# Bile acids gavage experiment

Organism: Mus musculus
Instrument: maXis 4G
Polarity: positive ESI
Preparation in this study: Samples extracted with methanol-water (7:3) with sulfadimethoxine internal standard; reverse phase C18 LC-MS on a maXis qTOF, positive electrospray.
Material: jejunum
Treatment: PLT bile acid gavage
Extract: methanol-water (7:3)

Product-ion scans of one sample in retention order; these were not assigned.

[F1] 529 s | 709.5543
[
301.2109 <3>
349.2246 <3>
350.2115 <3>
351.2240 <5>
353.2645 <53>
354.2701 <10>
365.2971 <4>
377.2415 <9>
378.2418 <2>
379.2796 <100>
380.2833 <30>
381.2924 <7>
]

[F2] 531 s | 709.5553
[
184.0797 <3>
327.2216 <3>
349.2076 <3>
351.2241 <3>
353.2649 <89>
354.2633 <14>
377.2654 <6>
379.2794 <100>
380.2828 <22>
381.2959 <21>
382.2891 <2>
528.4764 <2>
652.4625 <3>
]

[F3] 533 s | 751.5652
[
184.0750 <11>
327.2218 <4>
377.2656 <2>
378.2707 <2>
379.2796 <87>
380.2814 <27>
381.2908 <6>
393.2963 <9>
394.3043 <2>
395.2750 <100>
396.2780 <19>
421.2918 <11>
422.2918 <6>
749.5280 <2>
]

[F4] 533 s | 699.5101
[
133.0886 <4>
301.2136 <5>
325.1988 <3>
327.2257 <100>
328.2296 <17>
339.2859 <3>
340.2937 <3>
343.2213 <3>
345.2386 <2>
395.2754 <17>
421.2886 <2>
]

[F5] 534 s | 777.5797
[
146.9829 <3>
184.0736 <4>
377.2505 <2>
379.2805 <25>
380.2835 <6>
419.2769 <2>
421.2908 <100>
422.2946 <24>
423.2950 <4>
497.2618 <6>
]

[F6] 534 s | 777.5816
[
184.0767 <3>
341.3013 <2>
377.2430 <2>
379.2806 <24>
380.2839 <4>
419.2783 <3>
421.2903 <100>
422.2922 <18>
423.2988 <3>
497.2593 <5>
]

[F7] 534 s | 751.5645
[
159.1361 <2>
184.0743 <25>
185.0741 <2>
327.2278 <3>
328.2291 <2>
354.2676 <3>
377.2660 <4>
378.2664 <2>
379.2240 <4>
379.2790 <99>
380.2819 <22>
381.2899 <7>
391.3182 <3>
393.2917 <14>
394.2978 <5>
395.2077 <5>
395.2744 <100>
396.2789 <14>
397.2836 <6>
421.2896 <15>
422.2938 <6>
749.5553 <5>
]

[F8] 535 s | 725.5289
[
131.1084 <3>
184.0747 <5>
185.0813 <3>
193.0812 <4>
219.1030 <3>
237.1058 <5>
251.1274 <4>
253.1519 <3>
265.1428 <3>
271.1603 <3>
301.1021 <3>
301.2131 <3>
324.2003 <3>
325.2120 <4>
327.2251 <100>
328.2279 <25>
329.2314 <7>
353.1431 <4>
353.2670 <6>
365.2982 <16>
366.3014 <13>
367.2831 <3>
369.1559 <3>
371.2451 <3>
377.2565 <3>
379.2857 <11>
380.2851 <6>
381.3022 <4>
395.2699 <11>
396.2740 <4>
421.2526 <5>
421.2859 <27>
422.3037 <10>
423.1670 <4>
423.2164 <4>
448.2834 <3>
]

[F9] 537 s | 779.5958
[
379.2818 <3>
381.2975 <13>
382.2982 <3>
421.2907 <100>
422.2940 <23>
423.2972 <4>
]

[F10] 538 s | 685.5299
[
86.1006 <3>
133.0771 <3>
141.0854 <3>
155.0631 <3>
163.1128 <3>
175.0350 <3>
179.0636 <3>
184.0767 <16>
184.8862 <3>
195.0992 <5>
199.1077 <3>
221.1146 <5>
224.0911 <3>
234.1205 <4>
235.1328 <3>
241.1969 <3>
285.1404 <4>
315.1797 <3>
323.1468 <6>
325.2149 <6>
327.1356 <4>
327.2251 <100>
328.2272 <20>
329.0637 <4>
333.2465 <3>
353.1929 <3>
381.2921 <6>
403.2728 <6>
404.2414 <4>
533.2634 <3>
]

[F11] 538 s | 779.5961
[
379.2799 <5>
380.2837 <2>
381.2960 <12>
382.2993 <3>
421.2908 <100>
422.2939 <25>
423.2943 <4>
]

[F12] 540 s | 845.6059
[
184.0777 <4>
421.2911 <20>
422.2934 <4>
447.3064 <100>
448.3096 <27>
449.3109 <3>
]

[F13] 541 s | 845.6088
[
184.0752 <6>
419.1893 <3>
421.2921 <17>
422.2984 <5>
447.3072 <100>
448.3098 <18>
449.3078 <4>
]

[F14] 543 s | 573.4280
[
97.1073 <6>
148.1276 <7>
204.9174 <7>
215.1290 <6>
223.0915 <6>
264.2695 <6>
293.2161 <6>
295.1040 <6>
300.0833 <6>
301.2108 <7>
311.1122 <12>
311.1396 <8>
465.2283 <5>
531.2506 <11>
573.4305 <100>
]

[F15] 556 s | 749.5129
[
127.0719 <5>
133.0596 <4>
133.0898 <6>
145.0914 <4>
177.0108 <5>
181.0842 <5>
184.0751 <100>
185.0845 <4>
191.1345 <4>
193.1926 <5>
197.0862 <5>
237.1487 <4>
248.2477 <4>
269.1018 <5>
281.1335 <4>
309.1296 <6>
328.2327 <4>
339.2994 <5>
341.2664 <4>
349.9926 <5>
351.2487 <7>
354.2408 <4>
406.9457 <4>
421.2523 <15>
422.2453 <5>
446.2780 <4>
605.5468 <6>
606.5685 <4>
620.3947 <4>
749.5184 <36>
]

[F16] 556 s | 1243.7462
[
104.1129 <3>
168.0624 <4>
184.0664 <4>
204.0881 <12>
366.1394 <100>
367.1320 <16>
368.1456 <4>
528.1903 <7>
592.3057 <3>
808.5737 <4>
874.2524 <3>
]

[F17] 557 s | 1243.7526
[
187.0710 <4>
204.0865 <37>
366.1395 <100>
367.1423 <33>
368.1377 <4>
810.5967 <4>
]

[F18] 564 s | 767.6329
[
146.9825 <3>
184.0753 <4>
367.3152 <68>
368.3195 <15>
423.3058 <100>
424.3115 <23>
425.3119 <3>
]

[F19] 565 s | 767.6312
[
367.3152 <61>
368.3197 <13>
423.3049 <100>
424.3102 <20>
425.3101 <3>
]

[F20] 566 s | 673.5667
[
124.0505 <3>
132.1048 <3>
143.0312 <3>
177.0892 <3>
195.0973 <5>
225.1078 <4>
233.1583 <3>
247.0522 <4>
247.1655 <4>
282.2871 <3>
286.1395 <3>
293.1677 <3>
295.1308 <3>
308.0855 <3>
327.2403 <2>
329.2415 <100>
330.2423 <21>
331.2509 <3>
333.2417 <3>
337.1549 <3>
367.1784 <3>
367.3171 <29>
368.3369 <5>
370.2749 <3>
382.1273 <2>
389.3005 <5>
421.0694 <3>
431.3376 <2>
452.2703 <2>
616.4651 <3>
617.4781 <3>
]

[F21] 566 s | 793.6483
[
184.0730 <3>
367.3174 <22>
368.3228 <4>
449.3213 <100>
450.3236 <22>
451.3272 <3>
]

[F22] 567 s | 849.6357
[
133.0879 <3>
181.0877 <3>
182.0618 <2>
184.0754 <4>
191.1291 <3>
237.1103 <2>
239.0852 <2>
261.2049 <2>
316.9943 <2>
329.1855 <2>
423.1873 <2>
423.3047 <33>
424.2470 <2>
424.3141 <7>
425.1772 <4>
425.2140 <2>
449.3212 <100>
450.3279 <23>
451.3198 <5>
808.0045 <2>
]

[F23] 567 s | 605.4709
[
139.0821 <3>
141.0541 <3>
145.1064 <2>
233.1527 <2>
246.0346 <3>
265.1049 <3>
267.1278 <4>
277.1321 <3>
307.1459 <4>
307.2231 <31>
309.1158 <5>
321.1156 <2>
321.2364 <13>
359.2448 <3>
389.3196 <2>
419.2767 <3>
439.1273 <3>
457.3992 <3>
489.3174 <3>
501.2776 <3>
503.4204 <3>
541.4493 <2>
603.4489 <4>
605.4729 <100>
]

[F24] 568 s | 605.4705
[
153.0549 <3>
175.1463 <5>
177.1521 <3>
181.0799 <3>
191.0753 <3>
192.0778 <2>
197.0786 <3>
207.1342 <4>
210.0797 <3>
253.1349 <3>
271.1009 <2>
307.0971 <3>
307.2223 <45>
308.2329 <5>
309.1221 <5>
317.2346 <3>
321.2383 <15>
342.0890 <3>
343.1818 <3>
373.2532 <3>
458.4091 <3>
545.4625 <3>
585.4436 <4>
603.4257 <3>
605.4775 <100>
]

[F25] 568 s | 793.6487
[
167.0666 <2>
184.0760 <15>
197.0813 <3>
199.0889 <3>
367.1721 <2>
367.3165 <27>
368.3195 <5>
369.1502 <3>
448.3102 <3>
449.3209 <100>
450.2701 <2>
450.3230 <30>
451.3321 <7>
]

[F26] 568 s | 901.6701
[
449.3235 <28>
450.3270 <10>
475.3378 <100>
476.3384 <31>
477.3497 <8>
]

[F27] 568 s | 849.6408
[
133.0874 <5>
179.1052 <4>
183.1046 <4>
184.0742 <13>
184.1016 <4>
203.1647 <4>
204.1217 <6>
206.1479 <5>
225.0695 <4>
237.1052 <5>
251.1228 <4>
257.0962 <4>
311.1813 <4>
355.2552 <8>
389.1468 <4>
391.2003 <4>
397.1642 <6>
416.7892 <5>
419.1810 <4>
423.1962 <5>
423.3044 <39>
424.3150 <10>
425.3140 <10>
439.2184 <5>
449.3189 <100>
450.3240 <38>
475.3326 <8>
476.3296 <6>
487.2342 <5>
502.3191 <5>
648.4925 <4>
723.4839 <4>
782.5673 <6>
783.5086 <5>
]

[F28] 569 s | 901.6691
[
129.0969 <5>
259.1670 <4>
267.1409 <5>
278.1839 <5>
311.1482 <5>
353.2018 <6>
449.2668 <5>
449.3202 <20>
450.3310 <11>
471.2238 <4>
475.2636 <6>
475.3363 <100>
476.3435 <33>
477.3430 <9>
479.2242 <4>
484.2010 <4>
570.3047 <4>
625.5377 <4>
628.5402 <4>
833.5695 <8>
]

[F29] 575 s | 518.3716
[
104.1087 <3>
135.0077 <6>
177.0595 <3>
244.9831 <3>
249.0682 <7>
250.0678 <4>
261.1077 <3>
305.1256 <30>
306.1388 <7>
325.1546 <3>
338.2841 <3>
349.1979 <3>
361.1919 <100>
362.1961 <13>
363.1780 <4>
363.2802 <3>
379.1889 <4>
417.2538 <39>
418.2610 <8>
473.3181 <19>
474.3217 <5>
516.3328 <4>
516.3735 <4>
]

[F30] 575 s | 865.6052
[
90.0734 <5>
137.0631 <5>
147.1066 <6>
180.1149 <5>
207.9998 <5>
216.9202 <7>
235.0992 <7>
253.1292 <5>
296.1246 <5>
329.2433 <7>
369.1874 <5>
376.2274 <5>
385.1991 <5>
391.1792 <5>
391.2709 <6>
393.2976 <63>
394.2594 <6>
394.2993 <8>
395.1352 <5>
395.2600 <6>
413.2610 <7>
422.8164 <6>
425.2584 <5>
441.2004 <5>
449.3596 <5>
475.2608 <8>
495.2937 <100>
496.2249 <5>
496.2969 <49>
497.2509 <11>
497.3131 <6>
501.2347 <5>
529.2878 <5>
561.3450 <5>
629.5983 <5>
645.3787 <5>
]

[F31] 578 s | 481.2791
[
123.0496 <9>
124.0880 <7>
124.9381 <10>
137.0590 <8>
137.1294 <6>
155.9542 <6>
156.9605 <6>
163.1442 <5>
179.1025 <6>
181.0845 <6>
209.0674 <8>
211.0946 <5>
217.1476 <6>
219.1333 <5>
228.2373 <7>
251.1255 <6>
293.1213 <6>
311.1451 <6>
324.2588 <6>
391.2740 <6>
423.1982 <6>
437.2026 <6>
449.2478 <10>
450.2354 <11>
481.2822 <100>
]

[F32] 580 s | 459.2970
[
95.0519 <5>
147.1145 <7>
159.0242 <22>
159.1069 <5>
163.0821 <4>
165.1218 <7>
191.0628 <5>
226.9551 <5>
235.0513 <100>
236.0505 <10>
240.9214 <5>
252.1289 <7>
291.1113 <95>
292.1100 <6>
309.1183 <5>
319.2354 <5>
347.1730 <40>
348.1767 <11>
393.1407 <4>
405.2918 <5>
457.3500 <5>
]

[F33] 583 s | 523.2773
[
142.9420 <5>
184.0782 <10>
195.0957 <4>
196.1007 <4>
199.1759 <4>
201.1337 <4>
211.0982 <4>
237.1218 <4>
262.1087 <4>
283.1330 <4>
293.0912 <5>
295.1411 <6>
296.9101 <4>
298.8662 <4>
325.1537 <4>
339.1422 <5>
343.2115 <4>
374.9158 <4>
377.1980 <4>
481.2782 <100>
482.2800 <33>
483.2877 <19>
495.2402 <4>
]

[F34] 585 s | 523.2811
[
135.0827 <4>
162.0641 <6>
180.9057 <4>
184.0699 <9>
190.1375 <4>
226.9599 <4>
240.9228 <7>
291.2372 <4>
368.8055 <4>
450.2218 <4>
481.2780 <100>
482.2846 <49>
483.2849 <8>
484.2924 <5>
499.2838 <6>
]

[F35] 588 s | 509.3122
[
123.0488 <5>
135.0050 <7>
139.1198 <4>
142.9413 <40>
149.0197 <4>
170.9720 <6>
193.0693 <4>
205.0726 <4>
223.0882 <4>
239.0983 <4>
240.9148 <5>
256.2575 <11>
263.1479 <4>
267.0965 <5>
279.1930 <5>
283.2709 <6>
305.1374 <5>
308.3295 <4>
335.1820 <4>
373.2134 <4>
445.8066 <6>
509.3120 <100>
]

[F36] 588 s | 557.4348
[
124.0205 <4>
158.9676 <3>
194.0915 <3>
197.0780 <3>
217.0762 <3>
226.9564 <6>
279.1214 <3>
317.1450 <3>
415.3010 <3>
475.3294 <3>
499.3555 <3>
557.4351 <100>
]

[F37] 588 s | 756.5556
[
86.1014 <3>
125.0053 <3>
135.0056 <4>
184.0754 <63>
215.1641 <3>
223.1034 <6>
226.9590 <3>
231.0541 <3>
235.1366 <3>
310.1743 <3>
313.1041 <3>
329.1680 <3>
333.1602 <3>
337.1969 <4>
367.0910 <3>
395.1491 <3>
439.2384 <3>
527.3133 <4>
551.4923 <6>
570.5417 <3>
573.4814 <6>
699.4025 <3>
756.5617 <100>
]

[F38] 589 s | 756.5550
[
121.0669 <1>
123.0443 <2>
125.0536 <1>
135.0086 <1>
140.0169 <1>
146.9831 <2>
184.0748 <19>
213.0909 <1>
237.1134 <1>
279.1853 <1>
295.1586 <2>
305.2142 <1>
309.1755 <1>
315.0048 <1>
365.8170 <1>
395.1604 <1>
399.2861 <1>
407.9839 <1>
408.7621 <1>
410.1531 <1>
413.2534 <1>
486.2502 <1>
551.4990 <1>
575.3594 <1>
583.3432 <1>
601.3316 <1>
689.5134 <1>
756.5589 <100>
]

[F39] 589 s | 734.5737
[
123.0457 <2>
135.0106 <3>
151.0411 <2>
177.1127 <3>
184.0739 <38>
185.0801 <3>
264.2695 <28>
265.2554 <12>
272.2546 <10>
273.2587 <2>
279.1573 <2>
282.2773 <59>
283.2820 <15>
284.2832 <2>
298.2766 <3>
300.2889 <28>
314.2716 <7>
318.2989 <6>
328.2829 <5>
344.2720 <5>
506.5037 <2>
507.5013 <2>
520.5057 <2>
536.5012 <20>
537.4938 <5>
538.5101 <2>
554.5123 <100>
555.4507 <3>
555.5107 <22>
556.5261 <9>
572.5211 <32>
573.5259 <12>
574.5267 <3>
643.5192 <2>
673.5717 <2>
731.5180 <2>
]

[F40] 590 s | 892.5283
[
86.1047 <5>
160.0299 <5>
218.0898 <5>
233.1168 <5>
340.9117 <4>
352.9466 <4>
421.2316 <4>
437.1660 <5>
746.9658 <4>
756.4719 <6>
756.5584 <100>
757.5545 <25>
757.5850 <33>
758.5646 <8>
758.7532 <4>
759.5824 <6>
778.5272 <5>
779.7953 <4>
890.6711 <5>
]
